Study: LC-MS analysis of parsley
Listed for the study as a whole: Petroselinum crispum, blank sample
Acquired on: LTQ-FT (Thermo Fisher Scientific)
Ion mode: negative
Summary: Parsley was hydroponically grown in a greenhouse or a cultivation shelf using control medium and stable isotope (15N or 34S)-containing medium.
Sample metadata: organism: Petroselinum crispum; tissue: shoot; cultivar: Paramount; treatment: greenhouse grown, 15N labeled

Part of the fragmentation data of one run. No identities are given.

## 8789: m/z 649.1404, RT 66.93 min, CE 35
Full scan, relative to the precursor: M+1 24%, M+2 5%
493.0306; I=47
604.2509; I=87
605.5089; I=142
606.2054; I=999

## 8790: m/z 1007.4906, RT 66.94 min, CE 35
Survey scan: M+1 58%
299.3291; I=55
308.0265; I=67
309.1655; I=999
565.1915; I=72
582.0654; I=43
587.4371; I=51
589.2847; I=105
635.2509; I=128
656.9736; I=91
663.7258; I=85
747.7652; I=58
781.4478; I=102
858.7616; I=91
867.4165; I=50
884.6212; I=72
898.6992; I=183
919.4706; I=54
946.7594; I=54
960.1281; I=129
963.2380; I=88
967.0608; I=55
971.1312; I=81
989.2684; I=225

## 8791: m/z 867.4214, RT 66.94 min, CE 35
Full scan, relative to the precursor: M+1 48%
269.2475; I=74
450.7797; I=156
521.5698; I=54
563.3999; I=232
577.0897; I=43
625.6987; I=89
691.3896; I=240
721.7089; I=145
729.8707; I=63
737.1650; I=48
742.8807; I=120
749.5561; I=136
771.2722; I=120
779.6876; I=58
780.9537; I=43
805.5402; I=63
809.2012; I=156
822.0200; I=109
823.2871; I=999

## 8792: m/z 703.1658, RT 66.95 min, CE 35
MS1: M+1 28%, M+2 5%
658.8665; I=71
660.1165; I=999

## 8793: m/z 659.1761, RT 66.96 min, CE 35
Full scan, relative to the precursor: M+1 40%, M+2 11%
227.1119; I=41
349.2444; I=50
391.3116; I=61
451.2208; I=999
495.1797; I=200
513.1675; I=918
555.4020; I=68
583.2441; I=41
615.1917; I=459

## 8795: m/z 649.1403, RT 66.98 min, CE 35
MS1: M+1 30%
444.1474; I=41
487.3344; I=48
587.1550; I=56
604.2728; I=121
606.2138; I=999

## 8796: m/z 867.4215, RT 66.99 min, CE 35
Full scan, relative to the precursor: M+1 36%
455.0295; I=448
487.1832; I=329
493.3145; I=500
519.4077; I=853
545.0474; I=424
587.2607; I=635
601.2801; I=262
631.2325; I=378
634.9620; I=799
669.6059; I=378
691.2110; I=238
703.3196; I=309
737.4992; I=703
751.6870; I=262
763.2023; I=285
776.6745; I=262
789.4454; I=215
807.1008; I=472
820.3497; I=471
823.3774; I=999
827.9786; I=749
849.7574; I=238

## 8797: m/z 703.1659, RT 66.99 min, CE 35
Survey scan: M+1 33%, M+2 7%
618.2322; I=77
659.6121; I=513
660.2863; I=999

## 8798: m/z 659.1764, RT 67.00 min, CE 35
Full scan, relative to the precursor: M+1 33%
331.3005; I=78
349.2261; I=68
391.2958; I=81
451.1598; I=999
495.2704; I=265
513.1511; I=791
612.7733; I=53
615.1716; I=585
640.9484; I=161
644.0959; I=56

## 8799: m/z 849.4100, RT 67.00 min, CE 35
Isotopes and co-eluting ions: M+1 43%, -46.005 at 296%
471.1248; I=233
563.1855; I=215
704.0741; I=249
750.5242; I=368
762.3269; I=250
771.5803; I=357
788.1624; I=177
800.8813; I=671
806.5011; I=478
808.7319; I=295
815.6839; I=999
831.9146; I=540
832.7775; I=444

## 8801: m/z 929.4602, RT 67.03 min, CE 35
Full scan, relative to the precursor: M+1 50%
309.1229; I=146
327.2710; I=389
545.1707; I=216
563.3932; I=59
589.4002; I=41
651.3130; I=57
677.2812; I=80
695.3806; I=130
713.3675; I=47
766.9845; I=45
779.4202; I=59
797.4207; I=166
807.1885; I=46
823.3981; I=690
841.3281; I=999
867.5373; I=172
885.3823; I=268
911.4338; I=735

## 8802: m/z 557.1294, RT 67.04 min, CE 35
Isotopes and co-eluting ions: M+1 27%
513.0851; I=999

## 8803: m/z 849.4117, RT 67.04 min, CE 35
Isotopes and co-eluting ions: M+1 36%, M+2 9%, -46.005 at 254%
432.2990; I=125
501.9817; I=165
507.1733; I=316
674.4772; I=107
701.9833; I=124
730.3457; I=259
747.9301; I=999
803.8749; I=266
804.5001; I=201
805.2762; I=116
806.3207; I=145
808.9960; I=412
814.3616; I=278
824.2900; I=181
832.2768; I=334
834.9141; I=276

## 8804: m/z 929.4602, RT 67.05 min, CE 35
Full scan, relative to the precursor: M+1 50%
309.3386; I=116
327.2373; I=412
328.2047; I=263
353.1629; I=44
545.3551; I=149
546.3923; I=92
563.3656; I=96
696.4314; I=46
714.5661; I=57
798.2637; I=142
810.6795; I=42
823.3351; I=42
824.3799; I=781
841.8386; I=372
842.4667; I=992
868.6108; I=70
886.3943; I=262
912.4088; I=999

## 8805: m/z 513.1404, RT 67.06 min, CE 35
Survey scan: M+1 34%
163.0706; I=452
187.0687; I=85
349.1334; I=999
433.1746; I=43
466.9716; I=53
469.3062; I=265
493.5786; I=47
495.3310; I=123

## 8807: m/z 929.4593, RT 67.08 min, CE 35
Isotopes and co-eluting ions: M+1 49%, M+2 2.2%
309.1285; I=159
327.1911; I=446
353.2618; I=53
545.3067; I=290
563.3516; I=135
589.2283; I=110
677.3021; I=76
797.3491; I=125
823.3752; I=664
841.3240; I=999
867.5211; I=72
885.3235; I=234
911.2820; I=873

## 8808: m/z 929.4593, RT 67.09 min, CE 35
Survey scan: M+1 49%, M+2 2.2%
308.9730; I=110
310.2632; I=59
327.2176; I=383
328.2745; I=101
354.3340; I=64
545.1664; I=220
546.3719; I=162
564.3589; I=175
589.1371; I=54
696.2901; I=65
798.5115; I=82
823.6275; I=135
824.3734; I=715
841.5185; I=140
842.5854; I=970
868.3932; I=106
886.3790; I=424
912.3497; I=999

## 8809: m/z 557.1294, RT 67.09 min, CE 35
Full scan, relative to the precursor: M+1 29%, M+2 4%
513.0918; I=999

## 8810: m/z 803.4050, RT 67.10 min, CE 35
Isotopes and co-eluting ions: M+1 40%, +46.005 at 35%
380.6718; I=50
595.0346; I=41
608.9410; I=72
610.5784; I=45
675.0098; I=45
719.0209; I=83
759.1807; I=69
760.9681; I=84
787.3741; I=999
788.5571; I=59

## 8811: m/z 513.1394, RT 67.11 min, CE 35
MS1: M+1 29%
163.0774; I=404
325.1453; I=62
338.2756; I=41
341.1651; I=45
349.1025; I=999
423.2272; I=41
426.0383; I=73
451.3630; I=65
453.4267; I=92
467.2780; I=119
469.2969; I=500
471.1644; I=49
477.3902; I=119
494.7842; I=50

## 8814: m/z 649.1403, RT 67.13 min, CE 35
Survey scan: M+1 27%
605.1655; I=999

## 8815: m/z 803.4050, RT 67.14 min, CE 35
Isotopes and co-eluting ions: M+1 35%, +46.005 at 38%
591.2349; I=137
609.1596; I=51
785.3064; I=999

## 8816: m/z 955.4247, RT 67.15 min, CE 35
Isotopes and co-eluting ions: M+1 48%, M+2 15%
775.4229; I=107
807.4889; I=238
833.5836; I=54
835.4442; I=452
865.4429; I=66
866.7794; I=125
867.4100; I=999
877.3952; I=68
893.4177; I=200
895.3090; I=533
937.4885; I=58

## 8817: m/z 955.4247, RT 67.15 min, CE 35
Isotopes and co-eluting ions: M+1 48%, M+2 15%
776.3242; I=71
808.3462; I=318
834.2966; I=91
836.2811; I=528
866.5076; I=57
867.6738; I=261
868.4537; I=999
878.4088; I=75
894.4385; I=225
895.6686; I=103
896.5037; I=482
938.4553; I=62

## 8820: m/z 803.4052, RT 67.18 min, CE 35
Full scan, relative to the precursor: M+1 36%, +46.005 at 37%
591.2001; I=74
609.1228; I=48
784.8032; I=44
785.4631; I=999

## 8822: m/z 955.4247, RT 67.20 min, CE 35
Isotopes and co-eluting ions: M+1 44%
775.4536; I=86
807.4418; I=194
833.5692; I=45
835.3902; I=449
865.3622; I=67
866.8312; I=106
867.4493; I=999
877.4765; I=66
893.4527; I=192
895.3284; I=481
937.3755; I=48

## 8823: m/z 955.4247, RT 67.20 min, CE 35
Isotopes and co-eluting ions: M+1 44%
776.4817; I=115
807.1964; I=63
808.4527; I=343
834.3446; I=84
835.2752; I=64
836.5150; I=455
866.4144; I=67
867.7633; I=373
868.4057; I=999
894.3766; I=307
896.3328; I=686
938.1926; I=72

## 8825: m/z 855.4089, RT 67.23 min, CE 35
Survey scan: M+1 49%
255.1698; I=116
473.1568; I=69
491.2732; I=220
535.2206; I=59
579.1940; I=55
623.2608; I=98
693.1682; I=46
723.2899; I=109
767.3419; I=999
793.3443; I=79
811.3810; I=178
837.3951; I=163

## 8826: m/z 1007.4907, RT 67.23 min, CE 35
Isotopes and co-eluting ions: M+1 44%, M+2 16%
309.0184; I=999
405.3114; I=164
523.1292; I=259
670.0082; I=73
757.9631; I=222
775.9097; I=66
868.1426; I=152
888.2778; I=76
892.5170; I=219
920.2792; I=561
932.5593; I=48
946.4691; I=76
964.4160; I=213
965.2484; I=90
990.2134; I=242

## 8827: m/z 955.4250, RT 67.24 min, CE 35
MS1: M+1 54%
777.3145; I=42
809.3302; I=262
835.4185; I=208
836.4315; I=47
837.3510; I=281
867.3843; I=69
868.4824; I=165
869.4474; I=999
895.5277; I=233
896.7962; I=116
897.4833; I=396

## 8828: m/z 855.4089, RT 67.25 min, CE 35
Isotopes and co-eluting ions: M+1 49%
255.3231; I=49
473.1612; I=43
491.3594; I=51
492.1749; I=133
518.1108; I=65
606.2929; I=45
723.3116; I=62
724.5587; I=92
767.3054; I=54
768.3288; I=999
812.5410; I=171

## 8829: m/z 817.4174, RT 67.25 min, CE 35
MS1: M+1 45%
265.1076; I=86
368.1389; I=92
405.1014; I=93
436.9008; I=92
443.3139; I=162
445.2165; I=496
461.7776; I=137
485.3058; I=197
537.5286; I=130
581.1989; I=130
641.3027; I=195
655.7254; I=138
661.5198; I=92
667.8447; I=149
676.8937; I=999
677.5236; I=104
695.0748; I=984
729.9056; I=94
741.3771; I=395
749.4341; I=168
753.8358; I=272
755.2008; I=135
771.0276; I=595
771.6750; I=309
772.9898; I=292
785.6642; I=99
787.3163; I=106
799.5853; I=94

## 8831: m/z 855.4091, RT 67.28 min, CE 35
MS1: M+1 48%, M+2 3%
255.0954; I=118
490.6696; I=44
491.3115; I=179
605.2424; I=58
623.3506; I=57
723.3661; I=107
749.2282; I=45
767.3729; I=999
793.4752; I=42
811.2974; I=215
837.4427; I=70

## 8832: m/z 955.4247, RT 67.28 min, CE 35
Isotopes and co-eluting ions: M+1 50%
777.5030; I=100
807.3847; I=47
809.4374; I=254
835.4211; I=221
837.3492; I=410
867.3087; I=77
868.9147; I=559
869.5393; I=999
879.5325; I=45
895.4590; I=314
896.4410; I=87
897.3980; I=558
939.4954; I=48

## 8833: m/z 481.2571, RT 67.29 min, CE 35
152.9736; I=158
245.1293; I=999
253.1716; I=146
281.1066; I=87
435.1836; I=71

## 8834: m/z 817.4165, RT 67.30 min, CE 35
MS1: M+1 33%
275.2213; I=286
444.5442; I=176
445.3257; I=374
455.2485; I=107
485.1514; I=282
487.3210; I=158
559.5363; I=126
567.2899; I=241
568.2903; I=277
586.4669; I=106
587.0957; I=428
588.2605; I=120
606.9656; I=221
651.5517; I=235
677.0022; I=999
678.4222; I=203
691.1826; I=328
693.2277; I=296
695.2018; I=634
725.8281; I=149
728.5195; I=158
753.2999; I=286
753.9504; I=235
758.3757; I=202
770.9924; I=174
773.2980; I=199
789.4666; I=466
799.6004; I=527

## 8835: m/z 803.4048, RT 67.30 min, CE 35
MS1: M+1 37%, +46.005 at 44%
256.8674; I=61
398.1827; I=93
567.4260; I=57
593.4329; I=54
608.0708; I=47
611.1196; I=66
680.7328; I=48
761.4410; I=96
787.4213; I=999

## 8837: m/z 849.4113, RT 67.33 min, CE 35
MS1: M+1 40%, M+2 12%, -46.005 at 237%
269.2829; I=144
475.3677; I=156
537.3797; I=243
553.1784; I=194
555.2541; I=132
587.1379; I=220
603.3655; I=467
633.0341; I=256
661.2349; I=254
677.4177; I=999
694.3221; I=449
717.0717; I=169
729.0764; I=372
731.4669; I=255
736.3003; I=824
747.1967; I=665
763.3862; I=243
774.8361; I=576
787.2131; I=255
788.5245; I=231
789.1489; I=431
805.2135; I=614
817.1083; I=728
820.3298; I=146

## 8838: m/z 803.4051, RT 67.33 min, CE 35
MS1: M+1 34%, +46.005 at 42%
397.2932; I=44
592.3048; I=130
786.4205; I=999

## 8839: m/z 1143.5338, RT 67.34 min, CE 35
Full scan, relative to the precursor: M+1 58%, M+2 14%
849.3423; I=62
867.4427; I=885
868.4207; I=67
1013.3013; I=370
1049.4215; I=49
1107.5767; I=117
1125.4032; I=999

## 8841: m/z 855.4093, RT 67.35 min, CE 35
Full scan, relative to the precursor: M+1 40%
255.0017; I=64
256.0622; I=115
491.3604; I=185
492.2551; I=97
518.0108; I=43
623.9615; I=79
750.1191; I=89
767.7016; I=139
768.4380; I=999
792.6271; I=61
794.0445; I=76
812.2130; I=88
838.4169; I=123

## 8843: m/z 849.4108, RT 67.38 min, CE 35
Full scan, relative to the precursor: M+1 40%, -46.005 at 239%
269.2332; I=45
291.1393; I=67
308.9414; I=75
352.9814; I=58
403.0875; I=114
427.3377; I=118
499.1697; I=75
507.1539; I=75
547.4635; I=54
581.1528; I=50
587.1489; I=84
594.2545; I=159
645.4410; I=75
708.9634; I=58
726.5195; I=149
732.3853; I=297
747.2968; I=58
763.3307; I=71
781.6707; I=50
784.9973; I=54
786.9152; I=88
791.6786; I=92
803.1669; I=186
805.1575; I=999
832.5624; I=173

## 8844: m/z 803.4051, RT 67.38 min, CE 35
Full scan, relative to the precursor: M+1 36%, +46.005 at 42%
592.1630; I=74
757.7502; I=63
760.4698; I=60
786.4156; I=999

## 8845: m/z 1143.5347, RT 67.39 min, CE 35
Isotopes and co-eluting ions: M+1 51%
866.8804; I=214
867.5063; I=999
868.4819; I=68
955.6001; I=53
981.5522; I=44
1013.4259; I=494
1049.5831; I=63
1099.3383; I=77
1107.3309; I=105
1125.4409; I=571

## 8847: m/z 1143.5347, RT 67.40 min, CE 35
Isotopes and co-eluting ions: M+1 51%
867.4156; I=242
868.4348; I=823
996.3776; I=61
1013.3562; I=46
1014.4869; I=336
1050.1293; I=63
1082.5649; I=44
1100.5713; I=52
1108.5819; I=60
1126.3453; I=999

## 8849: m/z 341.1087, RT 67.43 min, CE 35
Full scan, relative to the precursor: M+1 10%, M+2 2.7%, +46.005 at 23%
101.0286; I=91
113.0430; I=163
119.0294; I=142
130.9812; I=62
143.0204; I=221
160.9448; I=201
179.0386; I=999
323.1930; I=195

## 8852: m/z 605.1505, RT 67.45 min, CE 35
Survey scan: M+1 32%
269.0589; I=654
270.0120; I=735
312.1206; I=55
444.1686; I=70
473.1401; I=60
474.1561; I=333
545.2274; I=61
546.3026; I=519
563.3578; I=183
564.1622; I=999

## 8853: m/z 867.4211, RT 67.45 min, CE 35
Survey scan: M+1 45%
414.2012; I=179
522.1027; I=999
743.3862; I=375
780.3342; I=122
783.9070; I=694
786.5025; I=165
805.2111; I=122
808.2296; I=449
822.0723; I=306

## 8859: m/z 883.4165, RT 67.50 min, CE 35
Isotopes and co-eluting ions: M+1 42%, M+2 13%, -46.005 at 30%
451.0769; I=999
473.0545; I=899
501.4009; I=350
563.1412; I=539
575.4496; I=839
584.3748; I=330
603.1911; I=367
605.5916; I=180
617.1596; I=519
673.0598; I=677
709.0635; I=407
719.3555; I=347
755.3974; I=422
757.1602; I=312
793.1819; I=274
821.1468; I=726
833.4767; I=255
837.6153; I=403
839.1639; I=863
839.9063; I=446
848.0555; I=274
849.6722; I=257
851.7501; I=502

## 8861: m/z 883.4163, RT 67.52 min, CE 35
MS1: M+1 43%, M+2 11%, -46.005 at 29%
309.2028; I=358
337.0984; I=210
460.1888; I=177
514.3434; I=336
541.1556; I=133
545.0838; I=120
559.5795; I=142
601.0829; I=142
652.7656; I=301
680.6602; I=141
741.6409; I=416
772.3707; I=221
784.9829; I=131
795.1801; I=120
804.6561; I=392
835.3147; I=231
836.5587; I=532
837.3105; I=534
839.2606; I=999
840.2276; I=245
846.5701; I=340
850.9150; I=154

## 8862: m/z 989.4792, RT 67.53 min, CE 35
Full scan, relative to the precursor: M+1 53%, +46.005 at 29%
308.0764; I=60
309.0781; I=999
745.0598; I=41
880.9177; I=240
901.2072; I=54
927.7314; I=200
970.7296; I=104
971.4460; I=200
